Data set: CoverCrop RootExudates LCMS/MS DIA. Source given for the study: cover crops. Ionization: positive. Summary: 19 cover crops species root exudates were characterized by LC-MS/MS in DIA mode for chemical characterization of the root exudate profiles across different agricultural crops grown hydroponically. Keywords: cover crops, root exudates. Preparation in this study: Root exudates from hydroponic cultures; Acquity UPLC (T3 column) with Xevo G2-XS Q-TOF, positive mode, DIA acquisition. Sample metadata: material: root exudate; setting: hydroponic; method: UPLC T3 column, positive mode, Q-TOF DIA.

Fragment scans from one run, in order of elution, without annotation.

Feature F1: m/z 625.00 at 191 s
84.960=180
100.040=127
112.113=231
120.081=114
141.066=131
167.061=157
198.161=122
201.047=247
215.139=146
279.094=239
305.158=395
393.248=999
394.250=193
477.196=161

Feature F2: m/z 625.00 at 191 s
84.960=281
91.055=128
112.112=334
120.081=167
141.066=148
149.023=130
167.061=291
198.160=152
201.047=314
215.139=155
279.093=276
305.157=238
393.247=999
394.251=210

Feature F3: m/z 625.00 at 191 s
84.960=503
91.054=214
112.112=544
120.081=305
140.049=197
141.066=211
149.026=279
167.061=615
201.047=504
279.093=546
305.156=263
363.161=200
393.247=999
394.249=218

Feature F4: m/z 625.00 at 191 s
84.960=613
91.055=257
112.112=733
120.081=387
140.051=312
141.067=260
149.024=284
167.062=999
201.046=554
279.095=680
305.158=246
363.164=325
393.247=707
425.143=262

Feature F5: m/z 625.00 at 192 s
84.960=606
91.055=232
112.113=793
120.081=322
140.050=311
141.066=297
167.061=999
201.046=575
275.147=223
279.094=570
363.163=373
389.178=239
393.247=475
425.143=436

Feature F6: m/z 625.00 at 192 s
84.960=516
86.097=233
91.055=208
112.112=774
120.081=271
140.051=320
141.067=233
167.061=999
201.047=526
275.147=208
279.093=610
363.163=337
393.245=285
425.142=597

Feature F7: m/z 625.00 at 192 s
84.960=519
91.054=232
112.112=995
120.081=252
140.050=336
141.065=285
167.061=999
201.047=489
275.146=243
279.094=497
363.164=452
389.177=247
393.247=323
425.142=638

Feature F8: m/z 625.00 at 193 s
84.960=470
86.097=248
91.055=231
112.112=999
120.081=243
140.050=280
167.061=940
169.077=246
201.047=431
279.094=535
363.163=473
389.177=246
393.247=248
425.143=493

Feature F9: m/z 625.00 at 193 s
84.960=480
86.097=240
112.112=864
140.050=286
141.065=258
167.061=999
169.076=300
201.046=520
279.094=543
363.162=534
380.216=259
389.179=297
393.247=320
425.141=306

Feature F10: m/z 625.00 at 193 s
84.960=451
86.097=235
112.113=655
140.050=299
141.066=261
167.061=999
169.076=302
201.047=536
279.095=491
363.163=602
380.216=379
389.178=275
393.246=268
540.245=226

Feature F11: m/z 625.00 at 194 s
84.960=356
112.113=352
120.082=171
140.050=325
167.061=999
169.075=253
201.047=355
275.147=178
279.093=387
363.163=538
380.216=341
389.178=224
392.215=194
393.246=228

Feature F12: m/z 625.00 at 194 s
84.960=278
112.113=229
140.050=334
141.066=165
167.061=999
168.065=173
169.076=225
201.048=242
275.147=170
279.094=297
363.163=465
380.215=230
392.216=221
393.245=213

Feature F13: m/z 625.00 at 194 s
84.960=247
112.112=167
140.050=311
141.066=152
167.061=999
168.065=165
169.076=227
201.046=229
275.146=169
279.094=275
363.163=464
380.214=148
392.215=217
393.246=206

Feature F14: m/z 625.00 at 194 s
84.960=303
112.040=189
112.113=203
140.050=275
141.066=171
167.061=999
169.077=284
201.046=244
275.147=189
279.094=305
363.163=532
389.178=205
392.215=239
393.246=246

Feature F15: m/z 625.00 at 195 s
84.960=379
112.040=270
112.113=223
140.050=289
141.066=226
167.061=999
169.076=312
190.123=293
201.047=375
279.094=410
363.163=730
389.178=312
392.216=286
393.246=341

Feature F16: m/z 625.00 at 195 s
84.960=412
112.040=244
112.113=285
167.061=685
169.077=350
190.123=350
201.048=419
279.094=457
363.163=999
377.144=289
380.216=295
389.177=431
392.216=330
393.247=490

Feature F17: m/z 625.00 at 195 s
84.960=375
112.112=299
167.061=419
169.077=380
190.123=360
201.047=432
204.981=276
279.094=429
363.163=999
377.144=293
380.215=325
389.179=425
392.216=353
393.246=567

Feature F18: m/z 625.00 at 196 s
84.960=369
141.066=320
149.024=288
169.076=360
190.123=284
201.047=431
204.981=355
279.094=452
357.019=292
363.163=999
380.215=290
389.178=344
392.215=324
393.246=516

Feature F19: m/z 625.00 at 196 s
84.960=316
86.097=239
112.113=248
141.066=374
149.024=261
169.077=364
201.047=373
204.981=367
279.093=387
357.019=302
363.163=999
385.972=291
389.178=339
393.246=488

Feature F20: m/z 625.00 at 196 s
84.960=309
112.112=220
115.054=219
141.066=452
149.025=263
169.076=433
201.047=380
204.981=441
279.094=388
357.020=367
363.163=999
385.972=329
389.178=333
393.246=571

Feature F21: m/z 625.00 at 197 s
84.960=256
112.113=212
115.054=211
141.066=397
149.024=285
169.076=476
201.046=313
204.981=414
279.094=357
357.019=356
363.163=999
385.973=322
389.178=295
393.247=811

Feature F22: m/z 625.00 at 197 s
84.960=196
141.066=217
149.024=206
169.077=326
201.047=226
204.981=330
279.094=242
357.019=273
363.163=795
385.973=255
389.179=184
393.247=999
394.249=206
509.165=185

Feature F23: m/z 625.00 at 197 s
84.960=161
149.024=166
169.076=189
201.047=182
204.981=267
279.094=176
349.182=186
357.019=236
363.163=696
385.972=194
389.178=135
393.247=999
394.249=194
509.165=162

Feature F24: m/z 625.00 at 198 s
84.960=206
149.024=213
169.076=188
201.047=242
204.981=305
279.094=279
349.182=366
357.019=299
363.163=999
385.972=246
389.177=226
393.246=985
394.250=195
596.291=170

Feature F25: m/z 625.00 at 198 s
84.960=166
149.024=178
201.047=195
204.981=279
279.094=194
349.183=521
357.019=241
363.163=999
364.166=155
385.973=201
389.178=231
393.246=486
495.150=152
603.312=200

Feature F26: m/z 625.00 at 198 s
84.960=156
201.047=173
204.982=254
255.085=170
279.094=200
349.183=784
357.019=217
363.163=999
364.166=157
385.973=191
389.179=161
393.246=203
495.149=244
603.311=318

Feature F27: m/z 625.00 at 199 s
149.024=139
201.046=148
204.981=200
255.085=166
279.093=165
349.184=999
350.187=156
357.019=189
363.163=909
364.168=152
385.973=177
495.149=222
596.291=145
603.312=320

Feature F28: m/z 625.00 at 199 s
84.960=94
149.023=109
204.981=161
255.085=124
279.093=90
349.184=999
350.187=150
357.019=139
363.163=691
364.168=114
385.973=138
495.149=103
596.292=101
603.312=169

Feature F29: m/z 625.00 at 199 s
149.023=82
201.047=73
204.981=154
255.085=119
257.100=81
279.093=77
349.183=999
350.187=155
357.019=131
363.163=595
364.168=86
385.972=126
596.292=74
603.311=68

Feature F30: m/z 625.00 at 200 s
149.024=66
204.982=129
255.085=86
257.100=76
279.094=51
319.138=45
349.184=999
350.187=157
357.019=113
363.163=537
364.167=81
365.159=57
385.972=107
596.292=57

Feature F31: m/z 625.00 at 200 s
149.024=51
204.981=97
255.085=69
257.101=50
279.095=40
319.136=42
349.184=999
350.187=148
357.019=90
363.163=474
364.167=70
365.159=51
385.972=78
596.291=46

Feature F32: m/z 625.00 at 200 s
149.024=35
172.113=32
204.981=57
255.084=49
279.094=31
349.184=999
349.373=34
350.187=152
357.019=56
363.163=320
364.166=48
365.158=43
385.973=51
596.291=36

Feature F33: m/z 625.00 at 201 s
172.113=27
204.981=34
255.085=45
279.094=24
349.184=999
349.373=37
350.187=153
351.190=24
357.019=30
363.163=207
364.166=30
365.157=39
385.972=28
596.291=28

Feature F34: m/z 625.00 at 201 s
84.960=20
89.060=23
133.086=28
201.047=21
255.085=43
279.094=24
349.184=999
349.373=37
350.187=160
351.189=23
363.163=141
364.167=20
365.157=37
596.293=27

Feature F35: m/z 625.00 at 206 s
84.960=123
112.112=103
201.047=126
255.085=200
275.147=95
279.094=123
303.143=131
349.184=999
350.187=139
394.232=115
560.269=77
578.281=131
596.292=262
597.296=74

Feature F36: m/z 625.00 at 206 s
84.960=339
112.112=273
201.047=301
255.085=409
275.148=286
279.094=336
303.142=302
347.123=262
349.184=999
394.231=346
560.271=288
578.282=498
596.292=929
597.295=258

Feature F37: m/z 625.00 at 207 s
84.960=305
112.113=260
191.083=259
201.047=316
255.085=280
279.094=359
303.142=251
347.123=349
349.184=381
394.231=334
560.270=328
578.282=527
596.292=999
597.295=275

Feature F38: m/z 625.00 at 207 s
84.960=261
112.113=227
191.081=240
201.047=238
255.085=232
275.147=213
279.093=257
347.122=309
349.183=197
394.231=310
560.271=331
578.281=595
596.291=999
597.294=265

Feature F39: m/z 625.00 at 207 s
84.960=219
112.112=177
120.081=205
201.046=219
255.085=175
275.147=178
279.094=240
347.122=214
392.216=222
394.231=320
560.270=317
578.282=579
596.291=999
597.295=313

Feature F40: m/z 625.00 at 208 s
84.960=207
120.082=174
201.047=200
255.085=188
275.147=191
279.094=214
392.214=179
394.231=349
433.204=156
560.270=305
578.281=560
579.284=160
596.292=999
597.295=278

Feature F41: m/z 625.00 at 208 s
84.960=200
120.081=181
201.047=176
275.147=243
279.095=208
287.110=231
392.215=167
394.232=359
407.191=175
433.207=180
560.271=291
578.281=549
596.292=999
597.295=296

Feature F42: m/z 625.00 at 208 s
84.960=237
120.081=180
201.047=191
255.085=184
275.147=345
279.093=222
287.111=371
394.232=436
407.189=212
433.205=191
560.270=296
578.281=590
596.292=999
597.295=299

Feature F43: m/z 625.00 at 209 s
84.960=223
120.081=196
201.048=220
275.147=420
279.095=225
287.111=512
303.142=198
394.232=481
407.190=306
433.205=241
560.270=329
578.281=566
596.292=999
597.295=268

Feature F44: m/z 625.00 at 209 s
84.960=282
120.081=240
201.047=248
275.147=414
279.094=291
287.110=793
303.143=260
394.232=630
407.189=446
433.204=283
560.270=304
578.281=525
596.291=999
597.294=281

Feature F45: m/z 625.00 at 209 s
84.960=327
120.081=309
201.047=311
275.148=287
279.094=355
287.111=999
303.142=357
394.231=796
407.190=603
433.205=390
554.221=243
560.271=262
578.281=458
596.292=838

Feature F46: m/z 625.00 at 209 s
84.960=255
120.081=290
201.047=247
255.085=217
279.094=258
287.111=999
303.142=348
394.231=881
407.190=568
433.204=327
533.148=273
554.224=208
578.282=284
596.292=528

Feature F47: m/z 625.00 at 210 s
84.960=246
120.081=268
201.047=202
279.094=187
287.111=971
303.141=328
329.085=212
394.231=999
395.235=185
407.189=582
433.204=295
533.149=360
554.223=202
596.291=309

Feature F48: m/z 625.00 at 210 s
84.960=218
120.081=270
201.048=175
279.094=209
287.111=999
303.142=270
329.086=210
394.232=960
395.234=180
407.190=620
433.205=323
533.149=339
554.223=188
596.292=213

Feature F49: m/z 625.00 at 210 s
84.960=215
95.086=228
120.081=211
201.048=187
279.094=197
287.111=999
289.164=158
303.142=204
329.085=167
394.231=786
407.189=698
433.205=298
533.150=288
554.224=222

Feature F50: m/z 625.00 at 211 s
84.960=205
95.085=234
120.081=161
201.047=204
229.069=177
279.094=206
287.111=999
319.173=166
394.231=628
407.189=682
421.168=172
433.205=293
539.176=208
554.224=211

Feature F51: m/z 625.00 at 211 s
84.960=195
112.112=142
201.047=181
229.068=188
279.094=205
287.110=999
319.172=214
394.231=539
407.189=855
408.193=151
421.167=159
433.203=242
539.175=256
554.225=230

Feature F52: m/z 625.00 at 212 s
84.960=187
112.113=140
201.047=152
229.069=197
279.094=151
287.110=999
303.141=139
319.172=155
394.231=442
407.189=736
408.193=151
433.205=223
539.175=147
554.225=166

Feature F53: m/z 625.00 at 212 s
84.960=152
113.023=111
201.048=146
229.069=174
279.094=148
287.111=999
288.115=121
303.142=134
394.231=373
407.189=699
408.193=135
433.204=227
506.332=110
554.226=162

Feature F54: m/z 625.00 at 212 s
84.960=136
113.023=125
201.047=120
229.069=169
279.094=131
287.111=999
288.115=108
289.162=146
303.142=131
394.230=345
407.189=671
408.193=120
433.204=260
554.225=112

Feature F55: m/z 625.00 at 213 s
84.960=134
113.023=142
201.047=124
229.069=163
279.094=118
287.110=999
288.115=112
289.163=176
303.142=117
393.208=159
394.230=370
407.189=714
408.193=123
433.204=274

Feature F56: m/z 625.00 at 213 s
84.960=133
113.023=140
201.047=128
229.069=187
279.094=134
287.110=999
288.115=120
289.162=162
393.209=308
394.230=603
407.189=841
408.192=133
433.204=271
506.331=115

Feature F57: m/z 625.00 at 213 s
84.960=135
113.024=138
229.069=232
249.197=143
287.111=986
289.162=135
393.209=601
394.229=913
395.232=155
407.189=999
408.192=162
433.204=217
506.332=138
554.225=139

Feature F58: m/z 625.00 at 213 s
84.960=132
201.047=140
215.127=142
229.069=227
279.094=152
287.110=807
393.209=999
394.228=943
395.096=140
395.232=179
407.189=981
408.192=187
409.187=151
506.331=152

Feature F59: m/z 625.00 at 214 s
84.960=84
201.047=86
215.128=99
229.069=138
279.094=80
287.111=390
393.210=999
394.227=548
395.095=79
395.231=100
407.189=739
408.193=140
409.186=117
506.331=108

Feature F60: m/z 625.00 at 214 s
84.960=51
201.047=48
215.127=64
229.069=85
279.094=48
287.110=168
393.209=999
394.222=327
395.228=51
407.189=596
408.192=106
409.185=89
506.331=70
554.223=45

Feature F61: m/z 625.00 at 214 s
84.960=35
133.086=44
215.127=47
229.069=46
279.094=33
287.111=84
393.209=999
393.410=32
394.219=247
395.221=38
407.189=502
408.192=83
409.186=77
506.330=48

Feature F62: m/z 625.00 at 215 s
89.060=27
133.087=38
215.127=29
229.068=32
287.110=49
392.254=24
393.210=999
393.411=36
394.218=221
395.220=35
407.189=378
408.193=62
409.185=63
506.332=35

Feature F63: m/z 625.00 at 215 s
89.060=24
133.086=36
180.082=26
215.127=20
229.069=29
287.110=35
393.209=999
393.410=39
394.217=224
395.219=34
407.189=269
408.192=44
409.184=58
506.331=34

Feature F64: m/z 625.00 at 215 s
89.060=31
133.087=42
180.082=29
215.128=20
229.069=28
287.111=35
393.210=999
394.213=168
394.232=57
395.215=36
407.189=206
408.193=35
409.185=61
506.331=45

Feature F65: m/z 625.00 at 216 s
89.060=27
133.087=39
180.081=26
215.128=18
229.069=22
287.111=27
393.209=999
394.219=245
395.218=22
395.237=18
407.189=141
408.193=22
409.184=52
506.331=49

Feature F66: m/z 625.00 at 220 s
84.960=33
133.087=34
149.024=31
166.055=28
289.162=29
362.241=146
363.245=30
393.210=999
393.410=34
394.213=162
407.189=43
409.183=50
506.331=31
609.236=41

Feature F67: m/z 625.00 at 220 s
84.960=89
120.081=73
149.024=75
166.054=99
201.048=76
279.094=80
289.162=95
303.143=76
347.168=93
362.242=351
393.210=999
394.214=179
506.330=96
609.238=71

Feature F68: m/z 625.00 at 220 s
84.960=256
120.081=263
149.024=248
166.054=335
201.048=260
210.044=210
216.061=210
279.095=292
289.163=302
303.141=259
347.167=345
362.241=604
393.210=999
506.331=335

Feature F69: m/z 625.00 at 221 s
84.960=613
112.112=480
120.081=756
149.024=595
166.055=755
201.047=636
216.061=548
279.095=728
289.163=764
303.141=589
347.168=866
362.241=623
393.208=999
506.330=814

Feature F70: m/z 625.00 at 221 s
84.960=509
120.081=628
149.024=567
166.054=559
201.047=533
273.131=454
279.094=552
289.162=922
301.125=505
303.142=439
347.168=775
393.206=623
477.232=440
506.330=999

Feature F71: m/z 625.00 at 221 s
84.960=346
112.112=269
120.081=382
149.023=403
201.047=273
273.131=286
279.094=315
289.162=759
301.126=531
347.167=447
393.205=311
477.230=304
493.299=288
506.331=999

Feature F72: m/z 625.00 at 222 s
84.960=214
112.113=191
120.081=193
149.024=264
201.047=195
279.095=189
289.163=537
301.127=440
303.141=160
347.168=352
477.231=220
493.300=189
506.332=999
507.335=255

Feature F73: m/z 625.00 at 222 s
84.960=190
112.112=205
120.081=190
149.024=251
201.047=182
279.094=203
289.162=488
301.126=384
303.142=209
347.168=410
477.231=297
493.298=152
506.332=999
507.335=245

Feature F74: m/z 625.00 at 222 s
112.113=287
149.023=285
201.046=277
279.094=285
289.162=515
301.126=381
303.142=360
347.168=746
348.183=282
451.214=296
477.231=430
506.331=999
507.333=273
583.202=294

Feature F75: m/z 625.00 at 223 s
84.960=323
112.113=363
120.081=422
149.024=303
201.048=342
279.094=336
289.162=407
303.142=450
347.168=999
348.184=309
451.215=420
477.230=523
506.331=767
583.201=326

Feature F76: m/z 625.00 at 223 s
84.960=339
112.112=446
120.081=595
149.024=291
201.047=349
215.027=286
279.094=390
289.163=379
303.142=345
319.174=364
347.168=999
451.215=653
477.231=620
506.331=556

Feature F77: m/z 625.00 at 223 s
84.960=456
112.112=577
120.081=709
149.024=355
201.047=428
215.027=359
279.095=523
289.163=488
319.173=584
347.168=922
451.215=999
477.231=835
493.300=404
506.330=580

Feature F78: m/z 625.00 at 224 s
84.960=372
112.113=491
120.081=492
201.047=336
215.026=331
246.149=304
279.094=394
289.163=405
319.173=611
347.168=644
451.215=999
477.231=674
493.299=306
506.331=733

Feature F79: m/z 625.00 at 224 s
84.960=333
112.112=413
120.081=324
149.023=240
201.047=310
215.026=313
246.149=387
279.094=309
289.162=294
319.173=470
347.168=539
451.215=999
477.231=539
506.331=829

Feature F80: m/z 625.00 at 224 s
84.960=239
112.112=360
201.047=296
213.044=223
215.026=324
246.149=482
271.114=252
279.094=289
319.173=383
347.168=521
451.214=999
465.195=218
477.231=534
506.331=781

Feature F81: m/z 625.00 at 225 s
84.960=224
112.112=388
201.048=296
213.044=288
215.027=314
246.150=390
271.114=253
279.095=260
319.173=376
347.168=547
363.199=229
451.216=999
477.231=509
506.331=538

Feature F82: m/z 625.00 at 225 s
84.960=208
112.113=364
201.048=241
213.044=342
215.027=297
246.148=221
271.116=200
279.094=248
319.173=415
347.168=481
451.214=999
452.218=188
477.230=543
506.331=292

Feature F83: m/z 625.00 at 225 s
84.960=178
112.113=366
149.024=161
201.047=195
213.044=247
215.026=359
279.094=215
319.173=506
347.168=407
363.198=160
451.215=999
452.218=193
465.195=165
477.230=554

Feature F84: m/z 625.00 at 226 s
84.960=161
112.113=306
168.058=175
201.047=188
213.044=154
215.026=437
233.037=199
279.094=211
319.173=615
347.168=343
363.198=179
451.215=999
452.218=186
477.230=548

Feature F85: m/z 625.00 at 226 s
84.960=162
112.113=257
168.058=175
201.047=185
215.027=455
233.037=222
279.094=185
319.173=516
347.168=321
363.199=191
437.235=256
451.215=999
452.219=200
477.230=417

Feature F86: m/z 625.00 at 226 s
84.960=155
112.113=214
201.047=161
215.027=348
233.037=182
279.094=163
319.173=325
333.188=178
347.168=331
363.197=170
437.235=454
451.215=999
452.219=190
477.230=214

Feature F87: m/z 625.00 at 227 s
84.960=134
112.112=156
201.047=121
215.027=238
233.037=112
279.094=138
319.173=129
333.189=156
347.168=335
363.199=137
437.236=885
438.238=167
451.215=999
452.219=189

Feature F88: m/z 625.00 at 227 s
84.960=75
112.112=73
201.047=72
215.026=80
279.094=75
333.189=84
347.168=196
363.198=66
437.236=999
438.239=192
447.183=60
451.215=679
452.219=132
453.213=68

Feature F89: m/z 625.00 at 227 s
84.960=39
112.112=37
133.086=51
201.047=40
279.094=43
333.188=42
347.167=93
437.236=999
438.239=187
451.215=532
452.219=100
453.212=65
465.196=37
493.298=41

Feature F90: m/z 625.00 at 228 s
89.060=28
112.113=27
133.086=47
279.094=28
333.188=31
347.168=57
437.236=999
437.447=36
438.239=191
439.242=32
451.215=407
452.219=72
453.212=60
493.299=30

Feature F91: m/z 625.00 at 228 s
89.060=28
112.112=22
133.086=48
279.095=19
333.188=30
347.168=42
415.254=19
437.236=999
437.447=39
438.239=198
439.241=32
451.215=282
452.219=51
453.211=58
